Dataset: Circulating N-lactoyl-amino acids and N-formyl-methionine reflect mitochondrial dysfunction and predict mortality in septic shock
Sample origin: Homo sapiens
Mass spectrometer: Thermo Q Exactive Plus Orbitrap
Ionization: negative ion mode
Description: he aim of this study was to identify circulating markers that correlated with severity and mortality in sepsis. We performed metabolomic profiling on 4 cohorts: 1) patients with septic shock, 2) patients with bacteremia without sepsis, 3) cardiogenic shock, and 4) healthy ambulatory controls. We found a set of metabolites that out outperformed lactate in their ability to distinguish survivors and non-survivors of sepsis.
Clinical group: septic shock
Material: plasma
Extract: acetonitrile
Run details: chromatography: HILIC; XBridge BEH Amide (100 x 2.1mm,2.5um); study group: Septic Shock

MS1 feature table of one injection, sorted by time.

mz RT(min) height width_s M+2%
191.020 4.83 6.0e5 11 -
514.137 4.83 5.3e5 6 -
348.070 4.83 5.1e5 6 -
656.184 4.83 4.1e5 5 -
389.084 4.83 3.3e5 6 -
506.152 4.83 2.0e5 6 -
483.148 4.83 1.7e5 5 -
513.141 4.83 1.3e5 6 -
384.047 4.83 1.3e5 5 -
194.906 4.83 7.9e4 7 -
198.992 4.83 6.5e4 8 -
473.085 4.85 9.6e5 4 -
150.056 4.85 8.2e5 7 -
103.040 4.85 8.0e5 35 -
426.014 4.85 4.1e5 6 -
504.136 4.85 3.0e5 5 -
362.065 4.85 2.1e5 6 -
502.121 4.85 1.6e5 6 -
410.050 4.85 1.6e5 5 -
329.029 4.85 1.5e5 5 -
424.106 4.85 1.4e5 5 -
134.028 4.85 1.4e5 7 -
536.162 4.85 1.2e5 5 -
200.969 4.85 1.2e5 6 -
136.007 4.85 1.2e5 6 -
152.996 4.85 1.1e5 5 -
364.062 4.85 9.0e4 5 -
112.937 4.85 8.9e4 5 -
107.038 4.85 8.4e4 6 -
145.062 4.85 8.3e4 12 -
80.965 4.85 7.8e4 9 -
440.101 4.85 7.0e4 7 -
200.987 4.85 6.5e4 12 -
230.013 4.85 6.2e4 8 -
544.148 4.85 5.2e4 8 -
124.002 4.87 3.5e5 4 -
271.155 4.87 2.5e5 9 -
204.088 4.87 2.3e5 18 -
473.142 4.87 1.6e5 5 -
723.114 4.87 1.5e5 5 -
198.075 4.87 1.5e5 6 -
454.102 4.87 1.4e5 5 -
218.103 4.87 1.3e5 7 -
455.131 4.87 1.1e5 5 -
291.109 4.87 9.2e4 6 -
135.045 4.87 8.2e4 16 -
266.067 4.87 8.0e4 5 -
215.104 4.87 5.0e4 9 -
352.122 4.87 4.9e4 7 -
116.035 4.89 6.1e5 11 -
116.076 4.89 3.2e5 6 -
227.961 4.89 2.6e5 8 -
116.068 4.89 2.2e5 5 -
116.075 4.89 2.1e5 7 -
129.032 4.89 1.6e5 6 -
104.036 4.89 1.5e5 7 -
701.132 4.89 1.4e5 5 -
84.046 4.89 1.2e5 8 -
117.069 4.89 1.2e5 7 -
226.083 4.89 1.2e5 7 -
116.113 4.89 1.1e5 5 -
257.078 4.89 1.0e5 5 -
374.037 4.89 7.1e4 5 -
523.029 4.89 6.5e4 6 -
199.171 4.89 6.2e4 49 -
135.971 4.89 4.6e4 19 -
83.025 4.91 1.0e6 32 -
134.895 4.91 1.0e6 5 -
499.052 4.91 6.9e5 6 -
88.041 4.91 4.6e5 8 -
136.892 4.91 3.4e5 7 -
624.066 4.91 2.7e5 6 -
119.976 4.91 2.4e5 6 -
335.650 4.91 2.4e5 11 -
174.077 4.91 2.2e5 9 -
749.081 4.91 1.9e5 5 -
307.047 4.91 1.7e5 9 -
131.046 4.91 1.5e5 7 -
646.048 4.91 1.4e5 6 -
771.063 4.91 1.3e5 5 -
156.053 4.91 1.1e5 22 -
135.895 4.91 1.0e5 9 -
81.953 4.91 1.0e5 7 -
275.032 4.91 8.6e4 7 -
223.098 4.91 6.8e4 6 -
343.995 4.91 5.8e4 26 -
137.892 4.91 4.7e4 5 -
521.033 4.93 3.9e5 6 -
345.097 4.93 1.4e5 6 -
229.083 4.93 8.8e4 7 -
396.019 4.93 7.9e4 6 -
141.067 4.93 7.5e4 6 -
351.074 4.93 5.5e4 14 -
318.050 4.93 5.0e4 5 -
281.068 4.95 2.6e5 8 -
338.109 4.95 2.3e5 6 -
286.978 4.95 2.0e5 9 -
418.001 4.95 1.8e5 9 -
241.980 4.95 1.7e5 5 -
164.000 4.95 1.6e5 8 -
